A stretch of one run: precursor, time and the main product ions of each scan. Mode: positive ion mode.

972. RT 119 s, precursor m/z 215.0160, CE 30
# m/z (Th)|Abund
85.1015|2.5
151.1545|2.9
159.1662|3.0
161.8276|2.7
169.0089|3.9
215.0160|100.0

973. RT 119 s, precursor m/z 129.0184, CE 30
# m/z (Th)|Abund
68.9978|100.0
84.0449|41.4
87.0081|9.2
129.0184|6.3

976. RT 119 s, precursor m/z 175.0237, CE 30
# m/z (Th)|Abund
68.9979|30.5
87.0082|9.6
111.0081|38.4
115.0029|12.8
129.0187|100.0
130.0219|4.7
139.0029|88.2
140.0063|5.8
157.0134|18.6

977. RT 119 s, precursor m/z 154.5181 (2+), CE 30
# m/z (Th)|Abund
55.9352|28.8
56.9656|49.2
90.9485|56.3
99.0037|42.3
111.0024|58.0
120.0077|100.0
122.5101|41.0
125.9613|24.6
135.9458|42.5
177.0071|35.7

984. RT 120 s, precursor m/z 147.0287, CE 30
# m/z (Th)|Abund
61.0292|6.6
68.9978|50.6
84.0448|7.3
87.0081|26.5
129.0185|100.0
130.0217|4.8
130.0498|5.8

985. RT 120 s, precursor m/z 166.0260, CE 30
# m/z (Th)|Abund
56.9655|4.0
84.9603|100.0
90.9483|8.0
102.9708|31.2
111.0025|4.1
120.0076|5.3
120.9809|14.4
129.0186|15.0
136.9532|6.9
148.9760|5.0

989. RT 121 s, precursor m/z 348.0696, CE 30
# m/z (Th)|Abund
97.0293|6.0
136.0623|100.0
137.0663|3.1

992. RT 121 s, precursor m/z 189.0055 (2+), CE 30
# m/z (Th)|Abund
72.0817|43.0
84.9606|100.0
98.0131|42.3
102.9712|30.9
111.0024|60.5
120.0080|37.6
143.0106|33.1
143.9976|49.4
156.9980|39.6
177.0071|34.8

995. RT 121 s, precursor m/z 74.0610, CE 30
# m/z (Th)|Abund
55.0551|5.3
56.0504|24.0
56.9658|15.9
57.0344|25.3
57.0710|1.8
58.0298|8.9
58.0373|1.4
74.0608|100.0

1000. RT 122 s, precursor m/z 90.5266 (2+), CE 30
# m/z (Th)|Abund
56.9659|100.0
58.5055|3.3
67.5108|26.4
76.5161|48.8
79.0187|8.5
85.5212|10.7
88.0241|16.0

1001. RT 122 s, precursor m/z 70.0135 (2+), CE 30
# m/z (Th)|Abund
56.9658|100.0
65.5266|7.2
67.5108|33.1
76.5162|11.4
92.1212|6.6
107.9090|7.5
116.6657|7.3

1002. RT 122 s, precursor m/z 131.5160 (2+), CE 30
# m/z (Th)|Abund
56.9659|35.4
60.0454|49.2
72.0454|72.3
72.9381|38.6
84.9607|100.0
85.0488|26.6
90.0558|33.3
90.9487|28.8
102.9714|24.1
114.0558|43.5

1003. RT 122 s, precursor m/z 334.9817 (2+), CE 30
# m/z (Th)|Abund
129.0192|9.9
175.9892|30.1
188.9779|45.8
197.9838|13.3
202.9775|12.2
204.9733|10.7
211.9812|100.0
212.4831|9.3
219.0013|11.7
238.9684|10.9

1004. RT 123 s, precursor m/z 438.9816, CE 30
# m/z (Th)|Abund
148.9902|75.4
150.9693|44.4
158.9746|59.6
176.9855|100.0
199.0063|70.1
202.9643|56.5
217.0163|59.3
219.9678|99.2
220.9745|47.0
264.9647|52.1

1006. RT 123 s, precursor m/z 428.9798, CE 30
# m/z (Th)|Abund
132.9878|71.3
136.0623|53.8
156.9977|25.6
182.9772|27.8
223.0091|26.5
225.0243|34.4
236.9989|100.0
241.0191|41.9
251.0023|24.5
266.9983|26.0

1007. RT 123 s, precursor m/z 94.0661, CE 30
# m/z (Th)|Abund
53.0397|1.6
56.9658|13.5
58.0296|1.5
67.0550|10.9
94.0659|100.0

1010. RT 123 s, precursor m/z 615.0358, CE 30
# m/z (Th)|Abund
134.9971|16.8
143.0017|21.2
161.0124|69.6
179.0229|19.4
186.9912|24.4
205.0020|86.1
223.0129|97.8
248.9925|70.2
267.0026|100.0
404.9973|20.8

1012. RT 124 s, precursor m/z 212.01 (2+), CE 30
# m/z (Th)|Abund
120.0080|24.7
134.0051|22.3
143.0109|100.0
144.0076|43.4
153.0129|42.1
156.9974|68.5
166.0026|95.2
168.0002|22.8
177.0065|28.1
189.0058|44.8

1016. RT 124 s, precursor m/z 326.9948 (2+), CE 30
# m/z (Th)|Abund
170.0001|77.3
182.9898|54.8
189.9975|73.1
196.9872|22.0
203.9950|75.7
205.9914|100.0
213.0000|23.0
214.9974|45.8
218.9820|18.3
239.9858|24.8

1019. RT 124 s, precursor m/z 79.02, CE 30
# m/z (Th)|Abund
56.9657|100.0
67.5106|34.5
76.5158|40.0

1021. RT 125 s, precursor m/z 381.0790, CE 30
# m/z (Th)|Abund
52.1106|95.5
63.8225|78.4
68.3032|89.8
72.9114|100.0
72.9575|75.5
80.3302|77.4
86.4440|82.6
107.7789|87.3
110.8168|79.2
112.6702|86.6

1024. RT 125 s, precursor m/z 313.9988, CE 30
# m/z (Th)|Abund
72.0862|13.9
136.0614|18.0
156.9980|22.3
161.0134|17.6
182.9765|78.1
200.9879|28.7
210.9723|23.7
228.9811|16.1
272.9714|100.0

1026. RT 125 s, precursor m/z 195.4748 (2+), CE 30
# m/z (Th)|Abund
84.9604|66.3
129.0186|74.5
131.0233|24.4
141.0069|23.2
169.9693|70.2
170.9891|25.6
172.9527|100.0
176.9813|87.8
190.9639|90.9
212.9541|49.8

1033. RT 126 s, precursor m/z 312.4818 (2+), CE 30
# m/z (Th)|Abund
54.2212|49.9
59.2055|48.1
61.9310|49.5
221.5402|49.1
223.0117|100.0
238.3682|48.3
250.9641|55.6
266.9737|88.9
267.0031|73.7
300.2567|51.1

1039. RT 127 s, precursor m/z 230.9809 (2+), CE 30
# m/z (Th)|Abund
84.9604|57.7
97.0290|96.2
116.0711|73.1
152.0567|79.4
162.9912|49.5
169.9993|47.1
190.9634|40.1
196.0606|56.5
213.9222|100.0
305.9926|46.6

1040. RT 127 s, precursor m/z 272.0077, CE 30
# m/z (Th)|Abund
70.0659|43.4
84.9602|21.4
116.9665|38.7
143.0013|32.6
156.9976|23.7
161.0114|100.0
182.9769|80.4
209.0042|87.0
227.0143|45.8
236.9984|42.2

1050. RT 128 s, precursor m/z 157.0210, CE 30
# m/z (Th)|Abund
56.9657|12.4
68.9980|33.1
97.0290|7.0
111.0084|100.0
111.9689|22.5
120.0080|16.6
125.0029|21.6
129.0188|17.4
129.9791|26.1
139.0029|91.4

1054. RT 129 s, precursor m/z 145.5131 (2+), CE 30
# m/z (Th)|Abund
56.9657|47.3
72.0817|41.5
84.9606|16.7
97.9919|18.8
99.0036|17.6
111.0023|44.1
116.9667|100.0
120.0078|82.4
162.9913|20.2
177.0077|16.1

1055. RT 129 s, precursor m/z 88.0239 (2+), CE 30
# m/z (Th)|Abund
56.9658|100.0
58.5055|6.1
60.0453|3.2
67.5107|27.2
70.0660|6.3
72.0816|3.9
76.5160|48.4
79.0186|6.4
85.5211|12.4
88.0239|11.9

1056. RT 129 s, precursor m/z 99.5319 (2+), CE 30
# m/z (Th)|Abund
56.9657|100.0
67.5107|38.7
71.0500|9.8
72.0451|19.6
76.5160|59.1
79.0187|27.8
83.0136|13.2
85.5212|19.8
88.0240|40.5
97.0083|93.5

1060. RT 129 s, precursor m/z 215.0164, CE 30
# m/z (Th)|Abund
109.8426|2.4
119.9538|2.6
130.0233|2.6
136.0626|2.9
152.0356|3.0
154.9420|2.7
172.9516|3.2
215.0162|100.0

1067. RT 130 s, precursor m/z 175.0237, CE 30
# m/z (Th)|Abund
68.9979|29.3
87.0082|11.0
88.0223|4.6
111.0081|39.5
115.0029|13.1
125.0028|15.7
129.0187|100.0
139.0029|81.0
140.0061|6.2
157.0133|20.4

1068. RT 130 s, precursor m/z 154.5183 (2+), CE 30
# m/z (Th)|Abund
55.9352|48.5
90.9484|100.0
99.0038|86.9
108.9586|37.9
111.0026|44.4
118.9430|29.9
120.0081|62.2
125.9614|55.4
135.9455|79.2
136.9534|49.4

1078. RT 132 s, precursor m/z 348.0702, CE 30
# m/z (Th)|Abund
97.0291|5.4
136.0621|100.0

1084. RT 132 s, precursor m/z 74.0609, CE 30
# m/z (Th)|Abund
52.4122|1.4
55.0549|2.7
55.9352|1.5
56.0504|19.5
56.9656|30.3
57.0344|30.9
58.0295|7.9
74.0607|100.0

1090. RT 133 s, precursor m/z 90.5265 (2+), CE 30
# m/z (Th)|Abund
56.9657|100.0
58.5056|3.4
67.5106|27.8
76.5159|48.3
79.0185|6.9
85.5211|9.2
88.0239|16.3

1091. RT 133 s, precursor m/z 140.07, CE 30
# m/z (Th)|Abund
74.0972|24.1
80.9459|9.1
84.9604|20.1
98.9559|3.8
102.9710|6.1
114.0894|3.6
116.9665|100.0
117.9663|8.1
120.9812|3.6
140.0684|41.1

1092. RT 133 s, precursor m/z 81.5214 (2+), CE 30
# m/z (Th)|Abund
53.0394|17.5
56.9656|100.0
60.9585|30.3
67.5106|37.3
69.5077|13.4
76.5160|45.6
78.5128|18.1
79.0549|4.1
84.9601|3.3

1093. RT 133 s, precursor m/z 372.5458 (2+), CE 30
# m/z (Th)|Abund
62.4316|5.6
97.0291|9.3
123.0553|100.0
124.0589|8.9
136.0621|86.9
137.3700|6.3
176.5960|6.2
513.4632|6.0
745.0098|6.5

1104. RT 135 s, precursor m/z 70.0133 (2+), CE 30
# m/z (Th)|Abund
52.1510|6.9
56.9656|100.0
67.5106|8.0
76.5160|48.3
124.2435|7.3
136.5174|6.8

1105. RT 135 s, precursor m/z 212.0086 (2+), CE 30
# m/z (Th)|Abund
84.9604|75.5
143.0106|88.3
144.0076|48.6
153.0130|41.8
156.9972|62.9
166.0027|100.0
177.0065|30.4
189.0051|45.1
194.9436|72.5
230.9564|31.4

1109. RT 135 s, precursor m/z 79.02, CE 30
# m/z (Th)|Abund
56.9658|100.0
58.5055|4.0
67.5107|32.8
76.5159|43.8

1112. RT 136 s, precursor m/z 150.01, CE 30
# m/z (Th)|Abund
84.9605|100.0
97.0084|5.1
99.0039|20.0
102.9708|28.0
105.0038|5.6
120.9813|14.4
122.0196|61.4
123.0144|5.0
125.9613|9.9
132.0040|4.4

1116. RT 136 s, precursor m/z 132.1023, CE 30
# m/z (Th)|Abund
69.0707|11.1
86.0971|100.0
87.1003|4.7

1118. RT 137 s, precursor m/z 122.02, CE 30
# m/z (Th)|Abund
56.9657|14.3
84.9605|100.0
85.9640|3.0
88.0238|3.4
97.0083|9.2
102.9708|29.5
105.0038|11.7
122.0197|37.1

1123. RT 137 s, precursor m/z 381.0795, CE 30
# m/z (Th)|Abund
89.0079|100.0
100.4644|82.1
125.4441|91.7

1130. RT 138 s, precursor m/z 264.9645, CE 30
# m/z (Th)|Abund
90.9483|15.1
108.9587|11.1
122.0720|100.0
130.9787|11.1
144.0485|16.1
148.9899|31.3
150.9697|10.5
202.9637|9.6
246.8065|8.6
255.9198|8.6

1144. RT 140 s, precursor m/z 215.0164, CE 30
# m/z (Th)|Abund
113.9643|4.1
131.9745|5.3
168.9816|3.9
172.9521|4.4
174.9922|14.8
190.9638|3.9
191.9728|4.2
193.0022|31.1
196.9399|12.9
215.0166|100.0

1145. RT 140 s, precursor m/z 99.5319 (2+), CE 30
# m/z (Th)|Abund
56.9657|100.0
67.5107|32.2
72.0452|14.3
76.5160|55.2
78.9980|10.1
79.0186|25.8
83.0137|11.1
85.5212|16.3
88.0240|49.1
97.0083|73.2

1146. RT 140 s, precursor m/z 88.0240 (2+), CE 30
# m/z (Th)|Abund
56.9658|100.0
58.5055|4.4
67.5107|30.7
70.0660|5.7
76.5159|45.9
79.0186|7.2
85.5211|9.8
88.0239|10.0

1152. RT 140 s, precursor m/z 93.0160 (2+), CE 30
# m/z (Th)|Abund
56.9657|100.0
60.9585|44.3
69.5076|6.8
75.0267|6.2
78.5126|26.6
84.9605|53.2
90.0203|6.0
95.0493|27.9
105.0451|7.3
120.9810|9.9

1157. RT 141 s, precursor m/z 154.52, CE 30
# m/z (Th)|Abund
55.9352|64.7
72.9378|24.9
90.9482|100.0
99.0039|90.8
108.9587|57.7
118.9430|25.3
120.0081|21.9
125.9613|68.7
135.9456|82.3
136.9535|73.3

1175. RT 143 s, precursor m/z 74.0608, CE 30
# m/z (Th)|Abund
55.0550|3.5
56.0504|28.8
56.9431|1.5
56.9657|24.4
57.0343|27.8
58.0295|10.1
67.5766|1.6
68.9898|1.7
71.2520|1.5
74.0607|100.0

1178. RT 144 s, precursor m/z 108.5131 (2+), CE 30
# m/z (Th)|Abund
53.0394|18.8
56.0026|10.2
56.9657|100.0
67.5106|41.2
73.5105|22.6
76.5158|58.4
81.0343|39.6
82.5157|27.2
106.0104|30.1
115.0155|11.1

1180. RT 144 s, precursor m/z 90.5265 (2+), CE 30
# m/z (Th)|Abund
56.9658|100.0
67.5107|26.8
76.5159|49.4
79.0186|7.0
85.5210|10.4
88.0239|19.0

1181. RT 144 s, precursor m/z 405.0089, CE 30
# m/z (Th)|Abund
97.0292|100.0
336.6593|3.9

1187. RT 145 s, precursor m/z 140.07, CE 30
# m/z (Th)|Abund
74.0973|27.6
80.9460|10.7
84.9605|21.1
98.9564|4.8
102.9711|7.2
114.0895|4.6
115.9706|4.0
116.9668|100.0
117.9668|8.5
140.0687|50.6

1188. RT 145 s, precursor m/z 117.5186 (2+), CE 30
# m/z (Th)|Abund
56.9658|100.0
58.0662|45.6
59.0740|72.9
67.5108|64.9
72.0817|40.1
76.5161|78.2
80.9461|66.1
82.5159|61.3
98.9848|45.4
106.0107|50.0

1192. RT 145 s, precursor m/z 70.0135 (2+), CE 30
# m/z (Th)|Abund
53.8262|7.8
56.3189|7.8
56.9659|100.0
67.5110|19.6
76.5160|26.9

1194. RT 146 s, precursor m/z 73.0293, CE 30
# m/z (Th)|Abund
55.0189|41.0
55.0553|100.0
56.0505|37.6
56.0578|5.3
57.0346|35.1
57.0583|23.6
63.8198|4.5
73.0293|46.3

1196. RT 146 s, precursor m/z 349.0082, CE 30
# m/z (Th)|Abund
84.9606|4.5
136.0620|32.7
143.0018|10.4
161.0122|30.4
174.9922|51.2
179.0231|9.5
193.0024|100.0
205.0024|14.2
211.0121|5.7
223.0130|17.1

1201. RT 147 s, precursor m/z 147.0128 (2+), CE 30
# m/z (Th)|Abund
68.9979|12.8
72.0815|17.8
84.0453|15.4
97.0048|23.7
106.0105|100.0
112.0105|30.5
115.0157|37.5
129.0186|26.8
133.0154|10.2
147.0125|22.1

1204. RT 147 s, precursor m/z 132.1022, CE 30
# m/z (Th)|Abund
69.0706|10.5
86.0970|100.0
87.1003|4.6

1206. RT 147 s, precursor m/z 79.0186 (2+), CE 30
# m/z (Th)|Abund
56.9657|100.0
58.5054|3.2
67.5106|33.4
76.5158|42.3
85.5209|6.9

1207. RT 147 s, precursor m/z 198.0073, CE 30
# m/z (Th)|Abund
56.9657|6.6
101.0238|5.5
116.9665|26.0
153.0141|8.7
168.9817|4.2
169.9802|9.6
170.9765|100.0
174.9914|27.8
181.0091|20.5
193.0019|55.7

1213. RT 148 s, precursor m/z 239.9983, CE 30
# m/z (Th)|Abund
116.9666|7.6
139.9828|14.7
170.9766|100.0
174.9911|33.1
188.9240|4.9
193.0023|60.0
193.9924|28.2
198.9722|34.4
211.0131|4.2
211.9411|7.5

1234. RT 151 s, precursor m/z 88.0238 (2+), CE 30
# m/z (Th)|Abund
56.9657|100.0
60.0452|3.1
67.5105|21.2
70.0658|5.8
76.5158|42.5
79.0185|6.6
85.5210|11.7
88.0238|13.3

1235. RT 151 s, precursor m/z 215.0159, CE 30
# m/z (Th)|Abund
113.9639|18.2
131.9745|23.6
133.9749|9.5
168.9813|25.4
169.9799|20.2
172.9524|10.2
174.9911|57.4
190.9631|10.7
193.0019|100.0
215.0171|21.1

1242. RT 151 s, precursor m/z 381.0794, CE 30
# m/z (Th)|Abund
69.1821|90.5
231.4244|95.7
367.3759|100.0

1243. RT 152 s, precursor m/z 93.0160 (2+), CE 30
# m/z (Th)|Abund
56.9656|100.0
60.9585|40.0
69.5077|6.4
76.5159|8.4
78.5124|33.2
84.9604|49.2
90.0202|5.7
91.0106|6.6
95.0496|22.9
102.9706|9.6

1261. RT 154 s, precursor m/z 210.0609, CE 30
# m/z (Th)|Abund
55.0187|23.8
84.9605|59.5
129.0190|100.0
147.0292|45.5
157.0128|74.3
162.9691|57.3
174.9914|22.0
181.9513|17.3
190.9637|81.9
193.0023|100.0

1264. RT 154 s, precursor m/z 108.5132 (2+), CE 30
# m/z (Th)|Abund
53.0395|40.9
56.9657|90.8
67.5108|28.7
72.9378|32.2
73.5108|18.7
76.5160|52.5
81.0342|100.0
82.5159|31.2
90.9484|19.6
125.9614|18.1

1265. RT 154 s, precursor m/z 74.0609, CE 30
# m/z (Th)|Abund
55.9355|1.6
56.0504|22.4
56.9658|33.7
57.0344|22.6
57.0708|2.0
58.0296|7.4
61.2805|1.7
64.2001|1.6
74.0608|100.0

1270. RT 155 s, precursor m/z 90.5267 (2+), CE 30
# m/z (Th)|Abund
56.9657|100.0
58.5055|3.0
67.5106|28.1
72.9378|3.5
76.5159|47.4
79.0186|8.3
85.5211|10.7
88.0239|15.1
97.0291|3.1

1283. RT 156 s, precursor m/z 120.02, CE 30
# m/z (Th)|Abund
56.9657|9.9
84.9603|100.0
97.0082|3.8
99.0037|3.3
102.9708|27.9
116.9663|3.3
120.0237|4.1

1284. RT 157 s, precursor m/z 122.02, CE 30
# m/z (Th)|Abund
56.9656|12.6
84.9604|100.0
97.0082|8.1
102.9706|30.1
105.0036|11.7
122.0194|31.8

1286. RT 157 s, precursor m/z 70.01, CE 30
# m/z (Th)|Abund
53.0032|8.0
53.7467|4.8
56.9657|100.0
59.5475|5.0
67.5107|31.4

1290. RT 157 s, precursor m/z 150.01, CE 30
# m/z (Th)|Abund
84.9604|100.0
90.9040|3.8
99.0036|19.4
102.9707|30.5
105.0037|7.0
120.9811|15.6
122.0195|59.6
123.0138|4.7
125.9611|11.1
132.0033|5.4

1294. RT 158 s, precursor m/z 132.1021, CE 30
# m/z (Th)|Abund
86.0972|100.0
87.1005|5.1

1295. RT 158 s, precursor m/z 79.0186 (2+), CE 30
# m/z (Th)|Abund
56.9658|100.0
58.5057|3.9
67.5107|35.4
76.5160|43.6
85.5211|8.1

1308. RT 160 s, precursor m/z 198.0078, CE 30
# m/z (Th)|Abund
56.9656|6.1
85.0286|6.9
116.9663|33.7
153.9797|5.3
169.9812|6.4
170.9764|100.0
174.9890|22.8
181.0081|20.5
188.9249|10.0
193.0019|57.2

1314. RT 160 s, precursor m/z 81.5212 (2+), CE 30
# m/z (Th)|Abund
53.0394|14.3
56.9657|100.0
60.9586|19.8
67.5107|20.1
69.5076|5.2
76.5159|30.7
78.5126|14.9
79.0553|3.6
84.9605|4.0
85.5210|3.9

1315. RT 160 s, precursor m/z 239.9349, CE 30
# m/z (Th)|Abund
52.9982|20.8
154.1057|18.3
170.9765|100.0
174.9915|32.6
188.9247|68.0
193.0021|68.5
198.9734|17.5
211.9409|81.6

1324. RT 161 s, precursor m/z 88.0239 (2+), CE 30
# m/z (Th)|Abund
56.9658|100.0
67.5107|22.1
70.0660|6.0
76.5160|48.2
79.0188|5.8
85.5212|13.9
88.0240|16.1

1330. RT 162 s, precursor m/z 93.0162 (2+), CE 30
# m/z (Th)|Abund
56.9658|100.0
60.9587|43.5
67.5105|4.6
69.5075|6.1
76.5161|5.4
78.5127|32.5
84.9607|49.7
90.0205|8.3
95.0499|21.2
102.9710|6.9

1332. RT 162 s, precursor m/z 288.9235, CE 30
# m/z (Th)|Abund
90.9775|100.0
202.7693|12.7
268.9632|13.8

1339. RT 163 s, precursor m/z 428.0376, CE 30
# m/z (Th)|Abund
51.4187|4.6
54.2089|6.2
65.5502|5.4
74.4990|4.7
136.0618|100.0
159.4242|5.2
166.6302|5.1
181.2426|5.3
202.6735|5.5

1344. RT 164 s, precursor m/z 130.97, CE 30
# m/z (Th)|Abund
84.9604|8.1
86.0970|100.0

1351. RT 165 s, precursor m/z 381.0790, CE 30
# m/z (Th)|Abund
76.0224|100.0
118.0008|68.8
130.0493|65.7
156.1674|59.8
252.7709|80.7
328.1661|64.0

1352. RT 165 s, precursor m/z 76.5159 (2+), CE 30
# m/z (Th)|Abund
56.9657|100.0
58.0297|16.3
60.0451|3.1
67.5106|11.8
76.5158|23.9

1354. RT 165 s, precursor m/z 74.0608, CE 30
# m/z (Th)|Abund
52.2162|1.6
55.0552|3.8
56.0505|25.3
56.9432|3.2
56.9659|33.4
57.0345|29.1
57.0709|2.7
58.0298|8.9
59.0376|1.6
74.0609|100.0

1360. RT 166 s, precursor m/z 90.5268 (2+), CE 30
# m/z (Th)|Abund
56.9657|100.0
58.5055|4.3
67.5108|30.8
72.9379|3.8
76.5159|47.3
79.0185|10.3
85.5210|7.3
88.0238|12.4

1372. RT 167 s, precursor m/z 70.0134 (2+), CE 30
# m/z (Th)|Abund
54.7668|5.9
56.9656|100.0
67.5107|23.2
76.5156|46.5
98.8803|5.3
104.0567|6.1

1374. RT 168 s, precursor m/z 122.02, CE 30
# m/z (Th)|Abund
56.9656|31.5
70.0130|4.4
79.0183|52.3
84.9602|100.0
88.0236|77.4
97.0079|8.4
97.0288|8.0
102.9707|30.8
105.0034|12.5
122.0192|33.0

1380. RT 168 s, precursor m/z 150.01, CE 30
# m/z (Th)|Abund
56.9657|4.8
84.9604|100.0
97.0082|4.5
99.0038|16.3
102.9707|27.8
105.0038|4.8
120.9810|14.9
122.0195|55.9
123.0143|4.1
125.9613|9.1

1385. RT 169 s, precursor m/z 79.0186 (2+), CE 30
# m/z (Th)|Abund
56.9658|100.0
58.5055|4.1
67.5107|33.3
76.5160|44.0
85.5211|7.3

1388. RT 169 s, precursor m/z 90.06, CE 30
# m/z (Th)|Abund
56.9658|100.0
72.0816|3.3
79.0186|9.8
88.0240|14.0

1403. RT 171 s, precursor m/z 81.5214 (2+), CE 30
# m/z (Th)|Abund
53.0394|9.1
56.9658|100.0
60.9585|19.4
67.5106|22.9
69.5074|12.3
76.5159|34.1
78.5125|16.6
84.9604|3.1
85.5211|4.7

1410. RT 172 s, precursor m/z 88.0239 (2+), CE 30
# m/z (Th)|Abund
56.9657|100.0
58.5055|3.7
67.5106|33.8
70.0659|5.4
76.5158|50.5
79.0185|8.5
85.5210|10.8
88.0238|12.3

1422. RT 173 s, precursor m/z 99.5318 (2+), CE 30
# m/z (Th)|Abund
56.9657|100.0
67.5107|33.5
72.0451|15.9
76.5160|54.2
78.9978|11.1
79.0187|24.9
83.0137|8.8
85.5211|16.4
88.0239|44.8
97.0082|93.4

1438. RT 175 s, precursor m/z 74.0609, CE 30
# m/z (Th)|Abund
51.2569|1.8
56.0504|25.4
56.9657|40.3
57.0344|29.7
58.0295|7.6
63.1384|1.9
74.0607|100.0

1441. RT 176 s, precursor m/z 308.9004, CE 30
# m/z (Th)|Abund
76.0222|100.0
135.0098|40.2
235.0275|43.4
308.9000|98.6

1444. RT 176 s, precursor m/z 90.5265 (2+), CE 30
# m/z (Th)|Abund
56.9657|100.0
58.5055|4.7
67.5106|33.1
76.5158|46.1
79.0185|9.4
85.5209|8.2
88.0238|14.1

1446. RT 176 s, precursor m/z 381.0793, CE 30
# m/z (Th)|Abund
52.9221|83.2
96.0748|87.7
283.0668|95.4
299.2203|100.0

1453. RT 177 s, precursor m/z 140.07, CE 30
# m/z (Th)|Abund
74.0971|44.2
80.9459|12.5
84.9605|25.1
98.9559|4.1
102.9710|5.3
114.0892|8.2
115.9706|4.6
116.9666|100.0
117.9665|7.1
140.0685|78.0

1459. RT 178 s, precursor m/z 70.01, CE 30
# m/z (Th)|Abund
56.9656|100.0
67.5105|47.8

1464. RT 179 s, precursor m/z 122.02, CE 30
# m/z (Th)|Abund
56.9657|10.4
84.9604|100.0
85.9639|3.2
97.0081|8.0
102.9709|32.0
105.0037|11.0
122.0195|29.7

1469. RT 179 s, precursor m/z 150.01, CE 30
# m/z (Th)|Abund
56.9656|4.3
84.9605|100.0
99.0038|19.7
102.9707|29.3
105.0038|8.3
120.9811|15.4
122.0196|53.0
123.0142|4.3
125.9614|9.5
132.0039|4.6

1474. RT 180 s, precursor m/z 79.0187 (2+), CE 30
# m/z (Th)|Abund
56.9658|100.0
58.5055|3.1
67.5107|23.3
76.5160|43.9
85.5212|8.3
88.0239|3.5

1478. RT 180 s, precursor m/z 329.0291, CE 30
# m/z (Th)|Abund
72.8967|38.6
73.9066|39.2
112.9709|43.0
187.0027|100.0
189.0075|48.8
205.0132|99.6
231.1666|41.2
241.0133|77.8
325.3741|50.3

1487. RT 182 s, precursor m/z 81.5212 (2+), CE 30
# m/z (Th)|Abund
53.0394|9.5
56.9657|100.0
58.5056|3.4
60.9585|23.7
67.5106|24.9
69.5074|9.7
76.5159|32.5
78.5126|13.0
84.9608|3.3
85.5211|4.9

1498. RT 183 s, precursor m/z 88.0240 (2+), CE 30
# m/z (Th)|Abund
56.9657|100.0
58.5053|3.4
67.5105|24.1
70.0658|5.0
76.5158|43.6
79.0185|6.0
85.5209|12.0
88.0238|15.9

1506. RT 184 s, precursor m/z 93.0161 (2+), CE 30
# m/z (Th)|Abund
56.9657|100.0
60.9586|36.6
69.5074|13.8
76.5160|15.6
78.5124|26.2
84.9605|45.9
95.0500|20.7
102.9710|17.3
105.0453|6.2
120.9813|6.1

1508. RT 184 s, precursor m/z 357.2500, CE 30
# m/z (Th)|Abund
72.0816|14.6
90.9773|37.7
169.9074|9.8
222.7965|11.4
229.1532|11.5
303.0774|11.3
347.8499|12.8
357.2511|100.0

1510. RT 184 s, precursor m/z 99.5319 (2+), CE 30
# m/z (Th)|Abund
56.9657|100.0
67.5107|28.2
72.0452|20.2
76.5160|53.9
78.9979|13.0
79.0186|24.2
83.0136|10.4
85.5211|21.3
88.0239|55.7
97.0083|75.5

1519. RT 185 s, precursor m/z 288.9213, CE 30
# m/z (Th)|Abund
84.9598|10.8
87.9777|9.9
90.9775|100.0
260.9340|10.0

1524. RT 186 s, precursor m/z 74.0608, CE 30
# m/z (Th)|Abund
55.0550|2.7
55.9653|1.7
56.0504|20.4
56.9656|34.8
57.0344|27.8
58.0295|10.5
59.4697|1.6
72.1503|1.7
74.0607|100.0

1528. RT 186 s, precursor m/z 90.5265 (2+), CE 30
# m/z (Th)|Abund
56.9657|100.0
67.5106|25.8
72.9379|3.6
76.5158|45.5
79.0185|9.1
85.5209|9.7
88.0238|14.7

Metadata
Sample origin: Zea mays
Mass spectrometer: Thermo Q Exactive Orbitrap
Material: Maize kernel
Treatment: control temperature (normal day / normal night)
Time: 16 days after pollination
Method: positive mode
Sample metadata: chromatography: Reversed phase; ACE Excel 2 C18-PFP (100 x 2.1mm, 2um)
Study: 2014 Biotron Experiment Metabolites
